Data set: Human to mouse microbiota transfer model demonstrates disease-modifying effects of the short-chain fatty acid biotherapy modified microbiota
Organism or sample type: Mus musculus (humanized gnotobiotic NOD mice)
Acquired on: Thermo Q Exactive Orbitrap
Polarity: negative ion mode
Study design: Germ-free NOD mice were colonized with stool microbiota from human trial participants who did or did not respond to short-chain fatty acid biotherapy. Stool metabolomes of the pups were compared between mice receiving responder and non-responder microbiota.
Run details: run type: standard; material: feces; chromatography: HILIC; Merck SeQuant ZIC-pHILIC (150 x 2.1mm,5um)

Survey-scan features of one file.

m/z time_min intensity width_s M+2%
107.036 0.89 1.8e5 4 -
121.052 0.89 1.7e5 4 -
106.041 0.96 6.4e5 19 -
106.041 1.48 1.3e6 4 -
109.041 1.48 2.4e5 5 -
107.036 1.48 1.9e5 4 -
106.041 2.21 9.6e5 4 -
109.041 2.21 3.5e5 4 -
107.036 2.21 3.1e5 4 -
136.051 2.21 2.3e5 4 -
121.052 2.21 2.2e5 4 -
132.057 2.21 2.1e5 4 -
163.062 2.21 1.8e5 4 -
145.052 2.21 1.6e5 4 -
163.062 2.52 3.5e5 4 -
121.052 2.52 3.4e5 4 -
109.041 2.52 3.4e5 5 -
132.057 2.52 2.9e5 4 -
107.036 2.52 2.9e5 5 -
136.052 2.52 2.6e5 4 -
148.052 2.52 2.4e5 4 -
145.052 2.52 2.4e5 5 -
122.036 2.52 1.7e5 4 -
120.057 2.52 1.7e5 5 -
134.036 2.52 1.7e5 4 -
131.036 2.52 1.7e5 4 -
171.067 2.52 1.6e5 5 -
121.052 2.72 1.7e5 4 -
132.057 2.72 1.6e5 5 -
163.062 2.72 1.6e5 4 -
106.041 2.85 9.7e5 4 -
109.041 2.85 4.2e5 4 -
107.036 2.85 3.1e5 4 -
136.052 2.85 2.3e5 4 -
121.052 2.85 2.2e5 4 -
132.057 2.85 1.9e5 4 -
163.062 2.85 1.7e5 4 -
145.052 2.85 1.6e5 4 -
106.041 3.17 1.4e6 5 -
109.041 3.17 5.7e5 4 -
163.062 3.17 4.8e5 4 -
121.052 3.17 4.6e5 4 -
107.036 3.17 4.2e5 4 -
132.057 3.17 4.2e5 4 -
145.052 3.17 3.6e5 4 -
136.052 3.17 3.4e5 4 -
148.051 3.17 3.0e5 4 -
122.036 3.17 2.5e5 4 -
124.051 3.17 2.5e5 4 -
150.067 3.17 2.3e5 4 -
120.057 3.17 2.2e5 4 -
175.062 3.17 2.1e5 9 -
134.036 3.17 2.0e5 4 -
159.067 3.17 1.9e5 4 -
133.052 3.17 1.9e5 4 -
131.036 3.17 1.8e5 5 -
157.051 3.17 1.6e5 6 -
135.067 3.17 1.6e5 6 -
339.199 3.27 4.8e5 25 -
325.184 3.30 7.7e5 23 -
309.173 3.30 5.7e5 26 -
265.148 3.32 2.7e6 17 4
311.168 3.32 7.7e5 22 -
353.200 3.32 3.3e5 24 -
250.145 3.33 5.8e5 20 -
297.153 3.33 2.3e5 20 -
283.264 3.36 5.3e6 27 2
277.217 3.36 3.3e5 23 -
279.233 3.38 2.7e6 23 -
106.041 3.38 1.3e6 4 -
282.252 3.38 3.0e5 23 -
107.036 3.38 2.6e5 4 -
145.051 3.38 1.7e5 4 -
269.248 3.39 2.7e5 24 -
336.327 3.43 3.5e5 28 -
255.233 3.44 1.5e7 24 2
281.249 3.44 1.4e6 25 -
297.243 3.44 1.8e5 22 -
241.217 3.47 5.4e5 22 -
253.217 3.47 3.7e5 21 -
313.078 3.49 7.4e5 26 -
239.129 3.50 5.1e5 13 -
295.228 3.50 2.5e5 19 -
109.041 3.50 2.3e5 4 -
107.036 3.50 2.2e5 4 -
227.201 3.52 1.8e6 24 -
213.186 3.54 4.3e5 17 -
314.079 3.54 2.0e5 24 -
221.155 3.55 1.0e6 19 -
236.105 3.55 8.1e5 19 -
220.146 3.55 4.6e5 26 -
299.201 3.55 2.4e5 19 -
199.170 3.57 7.2e6 16 1
293.176 3.57 5.6e6 18 2
236.096 3.57 2.3e5 10 -
96.970 3.58 3.1e5 217 -
413.196 3.60 1.9e5 28 -
301.217 3.61 4.1e5 23 -
205.160 3.63 8.9e5 30 -
389.115 3.63 3.0e5 26 -
224.028 3.63 2.4e5 21 -
239.059 3.64 3.5e6 20 -
223.028 3.64 1.5e6 21 -
240.059 3.66 6.3e5 19 -
241.056 3.66 4.0e5 21 -
235.170 3.66 3.3e5 34 -
185.154 3.68 6.8e5 16 -
125.097 3.68 2.4e5 24 -
391.130 3.68 2.3e5 27 -
225.025 3.68 1.6e5 21 -
233.154 3.69 3.1e5 32 -
171.139 3.72 2.6e6 19 -
99.081 3.75 7.4e5 21 -
211.134 3.80 2.1e5 22 -
169.123 3.80 1.8e5 42 -
157.123 3.83 2.9e7 12 -
253.144 3.83 2.3e5 13 -
149.061 3.85 3.3e5 35 -
134.037 3.85 2.2e5 32 -
106.041 3.86 6.8e5 8 -
226.181 3.86 3.9e5 22 -
217.050 3.86 3.5e5 32 -
163.062 3.86 3.1e5 19 -
121.052 3.86 2.0e5 6 -
367.118 3.88 1.9e7 34 4
157.134 3.88 1.8e5 13 -
430.114 3.89 4.6e5 38 -
350.096 3.89 2.2e5 14 -
173.060 3.89 1.9e5 31 -
129.056 3.91 7.9e5 18 -
155.108 3.92 2.9e5 16 -
202.087 3.92 2.2e5 20 -
349.093 3.94 9.4e5 16 -
163.113 3.96 4.2e5 24 -
177.092 3.96 2.5e5 34 -
149.097 3.97 2.0e5 19 -
158.037 3.97 2.0e5 31 -
106.041 3.99 7.4e5 4 -
109.041 3.99 3.0e5 5 -
148.051 3.99 2.1e5 6 -
107.036 3.99 2.1e5 5 -
132.057 3.99 1.9e5 6 -
136.052 3.99 1.8e5 5 -
120.057 3.99 1.6e5 3 -
165.041 4.02 9.9e6 14 -
149.009 4.02 1.2e6 14 -
166.039 4.02 8.1e5 15 5
148.952 4.02 3.4e5 11 -
143.108 4.03 6.0e6 12 -
167.038 4.03 7.1e5 14 -
188.071 4.05 1.3e7 19 1
141.092 4.10 1.9e5 17 -
242.176 4.24 1.9e6 14 1
202.051 4.24 9.3e5 19 -
106.041 4.32 1.0e6 4 -
107.036 4.32 2.1e5 4 -
129.092 4.36 2.4e6 12 -
105.038 4.38 2.2e5 16 -
106.041 4.41 2.2e6 4 -
107.036 4.41 5.1e5 4 -
109.041 4.41 4.8e5 4 -
145.052 4.41 3.4e5 4 -
132.057 4.41 2.7e5 4 -
136.051 4.41 2.6e5 4 -
163.062 4.41 2.4e5 4 -
121.052 4.41 1.9e5 4 -
92.025 4.41 1.8e5 4 -
148.052 4.41 1.7e5 4 -
111.056 4.41 1.7e5 4 -
91.030 4.41 1.7e5 4 -
171.103 4.44 5.8e5 35 -
107.050 4.46 2.6e5 16 -
159.085 4.49 4.1e5 28 -
121.029 4.57 5.7e5 26 -
167.108 4.57 1.9e5 28 -
228.160 4.57 1.9e5 14 -
207.012 4.67 1.7e5 29 -
281.161 4.71 1.7e5 17 -
211.061 4.73 4.3e5 15 -
162.023 4.94 7.4e5 11 7
182.046 4.94 6.1e5 16 -
149.061 4.94 5.8e5 13 -
287.070 4.95 1.3e6 10 -
189.077 4.95 6.3e5 10 -
115.076 4.97 5.8e6 10 -
99.009 4.97 2.8e5 10 -
193.050 4.99 1.8e5 10 -
214.145 5.00 2.2e5 10 -
147.029 5.03 2.0e5 7 -
147.045 5.06 4.9e7 7 -
106.041 5.06 8.5e5 4 -
173.118 5.06 3.4e5 7 -
237.134 5.06 2.4e5 13 -
103.055 5.06 2.0e5 7 -
109.041 5.06 1.9e5 5 -
132.057 5.06 1.9e5 7 -
145.052 5.06 1.8e5 5 -
107.036 5.06 1.7e5 5 -
112.985 5.08 5.8e6 12 -
315.051 5.08 1.9e6 22 4
